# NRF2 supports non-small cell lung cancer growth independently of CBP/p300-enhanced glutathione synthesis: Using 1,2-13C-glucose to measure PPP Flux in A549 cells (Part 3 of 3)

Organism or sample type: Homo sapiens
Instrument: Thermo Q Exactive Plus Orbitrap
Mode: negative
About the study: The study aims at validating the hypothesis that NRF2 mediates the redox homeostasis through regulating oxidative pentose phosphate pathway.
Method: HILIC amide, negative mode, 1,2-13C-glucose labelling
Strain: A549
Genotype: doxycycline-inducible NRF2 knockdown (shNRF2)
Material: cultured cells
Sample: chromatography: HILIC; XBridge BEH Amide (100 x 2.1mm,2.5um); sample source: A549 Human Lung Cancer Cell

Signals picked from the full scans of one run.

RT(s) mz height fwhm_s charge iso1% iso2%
229 422.891 4.2e5 4 - - -
229 156.997 4.1e5 4 - - -
229 450.922 3.7e5 3 - - -
229 226.936 3.3e5 4 - - -
229 434.948 3.3e5 3 - - -
230 126.002 2.1e6 1 - - -
230 267.082 1.0e6 2 - - -
230 265.075 5.0e5 2 - - -
230 156.983 4.4e5 3 - - -
230 116.933 9.8e5 1 - - -
230 165.067 8.0e5 2 - - -
230 227.077 6.4e5 2 - - -
230 243.099 4.4e5 2 - - -
230 184.058 3.7e5 1 - - -
230 134.046 4.1e6 1 - - -
230 229.084 2.3e6 2 - - -
230 332.130 2.2e6 2 1 11 -
230 298.151 2.0e6 1 - - -
230 191.994 1.6e6 3 - - -
230 146.081 3.6e6 1 - - -
230 273.110 1.6e6 1 - - -
230 275.117 8.4e5 1 - - -
230 330.123 8.0e5 1 - - -
230 312.121 7.9e5 2 - - -
230 330.168 7.5e5 1 - - -
230 153.066 6.9e5 1 - - -
230 219.055 5.8e5 2 - - -
230 132.029 5.8e5 1 - - -
230 155.073 4.5e5 2 - - -
230 203.067 3.4e5 2 - - -
231 306.087 4.2e6 2 1 10 -
231 168.988 2.8e6 2 - - -
231 195.033 2.5e6 2 - - -
231 196.036 6.2e5 2 - - -
231 195.044 4.5e5 1 - - -
231 80.964 3.1e5 2 - - -
231 499.052 1.2e6 1 - - -
231 171.065 4.6e5 2 - - -
231 125.956 3.4e5 1 - - -
231 125.003 3.2e6 2 - - -
231 537.008 2.1e6 2 - - -
231 115.030 2.0e6 1 - - -
231 106.980 9.4e5 2 - - -
231 81.952 8.6e5 2 - - -
231 539.004 6.7e5 2 - - -
231 576.960 6.0e5 2 - - -
231 273.000 5.7e5 2 - - -
231 368.981 5.4e5 2 - - -
231 433.974 5.4e5 2 - - -
231 411.993 4.4e5 2 - - -
231 117.068 3.4e5 1 - - -
231 596.945 3.3e5 2 - - -
231 699.978 3.0e5 1 - - -
231 460.143 3.0e5 1 - - -
231 449.949 4.4e6 2 1 8 28
231 574.964 2.3e6 2 - - -
231 612.920 1.4e6 2 - - -
231 364.153 1.2e6 2 - - -
231 311.115 9.0e5 1 - - -
231 614.917 7.0e5 1 - - -
231 466.958 5.2e5 2 - - -
231 94.979 4.7e5 2 - - -
231 126.047 3.0e5 2 - - -
232 300.157 4.9e6 1 - - -
232 362.137 3.1e6 1 - - -
232 343.037 2.1e6 2 - - -
232 384.955 1.8e6 2 - - -
232 330.114 1.6e6 1 - - -
232 547.926 1.4e6 2 - - -
232 296.135 1.1e6 1 - - -
232 533.910 9.5e5 2 - - -
232 386.953 8.3e5 2 - - -
232 370.939 7.3e5 2 - - -
232 271.095 7.3e5 1 - - -
232 290.971 6.6e5 2 - - -
232 217.039 5.2e5 2 - - -
232 161.045 5.1e5 4 - - -
232 549.923 4.9e5 2 - - -
232 367.174 4.5e5 1 - - -
232 119.034 3.6e6 2 - - -
232 303.179 2.6e6 1 - - -
232 206.010 2.4e6 3 - - -
232 71.013 2.3e6 2 - - -
232 227.068 2.1e6 2 - - -
232 179.055 1.7e6 2 - - -
232 468.916 1.5e6 2 - - -
232 182.074 1.3e6 1 - - -
232 121.041 1.1e6 3 - - -
232 114.027 6.0e5 2 - - -
232 113.023 5.9e5 3 - - -
232 566.893 5.9e5 2 - - -
232 470.914 5.5e5 2 - - -
232 130.930 5.4e5 1 - - -
232 197.939 4.9e5 3 - - -
232 645.903 4.7e5 2 - - -
232 303.987 4.7e5 1 - - -
232 168.089 3.7e5 3 - - -
232 454.901 3.2e5 3 - - -
232 200.032 2.9e6 3 1 9 8
232 73.019 2.6e6 2 - - -
232 145.041 2.0e6 3 - - -
232 482.932 2.0e6 2 - - -
232 319.961 1.9e6 2 - - -
232 103.030 1.7e6 3 - - -
232 198.074 1.3e6 1 - - -
232 241.084 1.2e6 2 - - -
232 389.907 1.1e6 2 - - -
232 305.946 1.0e6 2 - - -
232 133.040 9.0e5 1 - - -
232 580.909 8.7e5 1 - - -
232 484.930 8.3e5 1 - - -
232 86.032 6.4e5 2 - - -
232 102.027 5.5e5 2 - - -
232 95.980 5.4e5 3 - - -
232 184.058 5.3e5 1 - - -
232 87.035 4.9e5 2 - - -
232 97.019 4.6e5 2 - - -
232 132.037 3.7e5 1 - - -
232 387.949 3.6e5 2 - - -
232 631.887 3.4e5 2 - - -
232 283.077 3.3e5 1 - - -
232 281.249 3.1e5 12 - - -
232 186.099 4.6e6 3 1 8 -
232 417.939 4.1e6 2 1 10 26
232 403.923 2.9e6 2 - - -
232 264.028 1.6e6 3 - - -
232 117.048 1.1e6 2 - - -
232 232.105 8.4e5 3 - - -
232 185.093 7.7e5 3 - - -
232 405.920 7.0e5 2 - - -
232 503.899 6.6e5 1 - - -
232 312.026 6.2e5 1 - - -
232 151.051 4.7e5 1 - - -
232 60.019 4.7e5 3 - - -
233 515.916 1.9e6 2 - - -
233 501.900 1.5e6 2 - - -
233 218.022 1.2e6 4 - - -
233 93.048 7.7e5 3 - - -
233 613.893 7.0e5 2 - - -
233 599.878 6.6e5 2 - - -
233 92.042 6.2e5 3 - - -
233 507.980 4.7e5 3 - - -
233 395.987 4.6e5 3 - - -
233 199.170 3.6e5 4 - - -
233 401.965 3.6e5 4 - - -
233 711.869 3.6e5 1 - - -
233 697.854 3.1e5 1 - - -
233 278.044 3.0e6 3 - - -
233 410.003 8.4e5 3 - - -
233 517.913 7.9e5 1 - - -
233 246.121 7.0e5 2 - - -
233 143.029 6.2e5 3 - - -
233 376.021 5.5e5 3 - - -
233 344.098 4.4e5 3 - - -
233 615.891 3.1e5 2 - - -
233 413.977 3.1e5 4 - - -
233 114.055 3.0e6 1 - - -
233 157.054 1.4e6 1 - - -
233 310.898 7.8e5 5 - - -
233 316.000 5.2e5 3 - - -
233 187.001 3.9e5 10 - - -
234 130.957 1.2e6 9 - - -
234 522.866 7.2e5 5 - - -
234 362.005 3.9e5 2 - - -
234 620.843 4.0e5 6 - - -
234 716.822 3.9e5 5 - - -
234 143.978 3.3e6 3 - - -
235 506.852 4.1e5 5 - - -
235 279.047 3.3e5 3 - - -
235 324.914 4.9e6 7 1 8 22
235 226.936 1.5e6 7 - - -
235 139.975 8.2e5 8 - - -
235 408.875 7.1e5 6 - - -
235 744.854 6.4e5 7 1 22 -
235 118.930 4.3e5 8 - - -
235 552.896 3.5e5 7 - - -
235 125.959 3.4e5 6 - - -
235 732.836 3.3e5 3 - - -
235 228.064 3.0e5 9 - - -
235 534.884 4.3e6 7 1 15 42
235 422.891 3.7e6 7 1 9 29
235 646.877 2.5e6 6 1 17 53
235 632.861 2.2e6 6 1 20 43
235 393.971 1.0e6 3 1 12 -
235 730.838 7.5e5 4 - - -
235 454.918 6.0e5 6 - - -
235 60.990 3.2e5 4 - - -
235 379.956 3.0e5 2 - - -
235 198.017 3.5e6 3 1 9 -
235 407.987 1.8e6 3 1 17 21
235 520.868 1.8e6 7 - - -
235 310.010 9.3e5 2 - - -
235 618.845 8.0e5 7 - - -
235 491.949 7.1e5 3 - - -
235 589.926 3.9e5 3 - - -
236 603.942 5.6e5 3 - - -
236 295.994 3.3e5 2 - - -
236 505.964 1.2e6 3 - - -
236 296.126 3.5e5 3 - - -
236 538.880 3.1e5 7 - - -
